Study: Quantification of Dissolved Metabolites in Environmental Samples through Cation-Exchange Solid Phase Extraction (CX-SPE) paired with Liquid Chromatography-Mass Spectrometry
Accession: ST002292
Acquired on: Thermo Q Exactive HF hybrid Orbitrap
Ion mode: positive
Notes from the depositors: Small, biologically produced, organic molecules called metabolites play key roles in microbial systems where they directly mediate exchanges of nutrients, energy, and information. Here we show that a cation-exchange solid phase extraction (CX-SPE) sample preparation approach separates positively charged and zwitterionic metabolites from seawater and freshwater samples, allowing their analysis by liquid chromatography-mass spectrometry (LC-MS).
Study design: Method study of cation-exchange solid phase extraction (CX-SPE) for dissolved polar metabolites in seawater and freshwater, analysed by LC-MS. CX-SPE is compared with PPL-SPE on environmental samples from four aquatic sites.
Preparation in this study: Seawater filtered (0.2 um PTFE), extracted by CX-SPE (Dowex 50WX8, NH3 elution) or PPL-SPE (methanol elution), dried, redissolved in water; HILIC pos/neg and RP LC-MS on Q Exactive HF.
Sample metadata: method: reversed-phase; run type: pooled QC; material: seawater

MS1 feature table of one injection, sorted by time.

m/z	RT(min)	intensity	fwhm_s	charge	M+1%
123.056	0.83	7.0e4	3	-	-
262.050	0.83	4.8e4	5	-	-
148.977	0.83	3.7e5	10	-	-
218.975	0.83	2.0e5	9	-	-
110.522	0.83	1.9e5	2	-	-
169.977	0.83	1.7e5	9	-	-
200.973	0.83	1.5e5	204	-	-
155.082	0.83	1.5e5	4	-	-
266.043	0.83	1.1e5	5	-	-
99.014	0.83	1.0e5	3	-	-
112.967	0.83	6.7e4	4	-	-
178.991	0.83	5.6e4	3	-	-
234.947	0.83	5.5e4	5	-	-
100.510	0.84	9.5e4	8	-	-
97.515	0.84	8.4e4	6	-	-
204.967	0.84	5.9e4	4	-	-
250.051	0.84	5.2e4	1	-	-
248.032	0.84	3.3e5	6	-	-
246.091	0.84	1.4e5	4	-	-
111.985	0.84	1.0e5	9	-	-
192.160	0.84	1.0e5	4	-	-
205.127	0.84	7.4e4	3	-	-
112.018	0.85	1.4e5	8	-	-
213.925	0.85	1.2e5	4	-	-
164.062	0.85	1.2e5	5	-	-
183.989	0.85	1.1e5	5	-	-
255.056	0.85	9.3e4	4	-	-
354.033	0.85	8.1e4	6	-	-
227.983	0.85	8.0e4	4	-	-
236.985	0.85	5.7e4	4	-	-
186.981	0.85	5.2e4	5	-	-
136.051	0.85	5.0e4	3	-	-
339.069	0.85	2.5e5	8	-	-
155.994	0.85	9.3e4	8	-	-
195.959	0.85	9.1e4	7	-	-
99.081	0.85	8.3e4	12	-	-
214.253	0.85	7.4e4	3	-	-
175.535	0.85	6.6e4	5	-	-
213.160	0.85	5.7e4	3	-	-
232.928	0.85	4.6e4	2	-	-
167.037	0.85	4.4e4	2	-	-
167.107	0.86	6.8e4	4	-	-
116.107	0.86	4.3e5	7	-	-
129.052	0.86	3.6e5	7	-	-
191.023	0.86	9.6e4	6	-	-
255.944	0.86	7.5e4	7	-	-
118.069	0.86	7.0e4	3	-	-
608.089	0.86	5.5e4	3	-	-
149.060	0.86	5.4e4	5	-	-
98.995	0.86	5.3e4	3	-	-
150.027	0.86	5.1e4	2	-	-
171.138	0.86	4.7e4	3	-	-
96.053	0.87	3.7e5	152	-	-
114.972	0.87	1.5e5	95	-	-
114.967	0.87	8.5e4	7	-	-
107.086	0.87	5.8e4	2	-	-
137.060	0.87	5.2e4	3	-	-
561.917	0.87	4.9e4	2	-	-
130.017	0.87	4.9e4	4	-	-
97.084	0.87	4.2e5	3	-	-
140.068	0.87	2.6e5	3	-	-
164.062	0.87	2.3e5	2	-	-
282.147	0.87	6.9e4	1	-	-
237.001	0.87	6.5e4	5	-	-
287.997	0.87	5.2e4	3	-	-
199.127	0.88	1.6e5	3	-	-
98.091	0.88	1.5e5	3	-	-
124.097	0.88	1.3e5	6	-	-
281.140	0.88	1.2e5	2	-	-
370.056	0.88	1.1e5	2	-	-
99.056	0.88	2.5e5	3	-	-
295.006	0.88	1.0e5	2	-	-
168.565	0.88	9.2e4	7	-	-
316.053	0.88	8.5e4	7	-	-
145.000	0.88	8.2e4	7	-	-
447.347	0.88	7.0e4	5	-	-
221.154	0.88	6.7e4	2	-	-
264.012	0.88	6.7e4	4	-	-
135.945	0.88	5.8e4	2	-	-
364.065	0.89	2.6e5	2	-	-
90.948	0.89	2.5e5	42	-	-
149.940	0.89	2.0e5	142	-	-
180.087	0.89	1.9e5	8	-	-
134.987	0.89	1.3e5	10	-	-
240.996	0.89	7.1e4	3	-	-
219.047	0.89	4.4e5	141	-	-
134.118	0.89	2.3e5	2	-	-
206.040	0.89	9.9e4	4	-	-
356.011	0.89	8.6e4	2	-	-
326.970	0.89	6.8e4	1	-	-
209.024	0.90	3.9e5	2	-	-
186.992	0.90	3.9e5	2	-	-
401.124	0.90	3.6e5	2	-	-
228.018	0.90	2.9e5	2	-	-
125.079	0.90	2.6e5	2	-	-
205.002	0.90	2.5e5	2	-	-
202.964	0.90	2.3e5	2	-	-
173.003	0.90	1.8e5	3	-	-
189.025	0.90	1.7e5	2	-	-
143.118	0.90	1.6e5	2	-	-
